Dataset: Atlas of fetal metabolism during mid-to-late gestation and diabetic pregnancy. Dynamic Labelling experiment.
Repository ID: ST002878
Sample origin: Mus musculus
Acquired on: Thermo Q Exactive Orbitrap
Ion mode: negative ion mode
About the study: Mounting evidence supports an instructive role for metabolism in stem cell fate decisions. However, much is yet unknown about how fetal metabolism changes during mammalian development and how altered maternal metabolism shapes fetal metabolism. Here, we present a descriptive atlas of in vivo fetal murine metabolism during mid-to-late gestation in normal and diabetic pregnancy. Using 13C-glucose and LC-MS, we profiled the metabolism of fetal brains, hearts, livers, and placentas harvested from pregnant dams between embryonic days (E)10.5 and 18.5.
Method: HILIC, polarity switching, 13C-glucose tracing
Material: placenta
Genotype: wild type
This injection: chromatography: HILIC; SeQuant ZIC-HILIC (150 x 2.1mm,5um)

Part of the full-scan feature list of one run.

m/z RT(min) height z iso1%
166.044 5.59 1.5e4 - -
204.912 5.59 1.5e4 - -
276.017 5.59 1.5e4 - -
297.916 5.59 1.5e4 - -
387.997 5.59 1.5e4 - -
322.096 5.65 2.0e5 1 14
149.044 5.65 1.9e5 - -
258.181 5.65 1.0e5 - -
276.931 5.65 8.0e4 - -
257.924 5.65 5.5e4 - -
194.067 5.65 5.3e4 - -
286.188 5.65 4.8e4 - -
174.112 5.65 2.4e4 - -
172.991 5.65 1.5e4 - -
140.977 5.65 1.5e4 - -
361.006 5.65 1.3e4 - -
281.902 5.65 1.3e4 - -
433.192 5.70 1.6e5 1 19
189.003 5.70 1.5e5 - -
302.054 5.70 7.6e4 - -
108.028 5.70 7.2e4 - -
214.107 5.70 6.5e4 - -
208.992 5.70 6.4e4 - -
286.970 5.70 3.9e4 - -
114.058 5.70 3.6e4 - -
224.012 5.70 2.6e4 - -
240.123 5.70 2.0e4 - -
312.907 5.70 1.8e4 - -
127.997 5.70 1.6e4 - -
94.982 5.70 1.5e4 - -
283.029 5.70 1.4e4 - -
128.009 5.75 1.1e5 - -
265.073 5.75 6.9e4 - -
304.066 5.75 5.5e4 - -
177.039 5.75 4.2e4 - -
493.171 5.75 2.9e4 - -
114.060 5.75 2.1e4 - -
253.092 5.75 2.0e4 - -
313.003 5.75 1.8e4 - -
209.090 5.75 1.6e4 - -
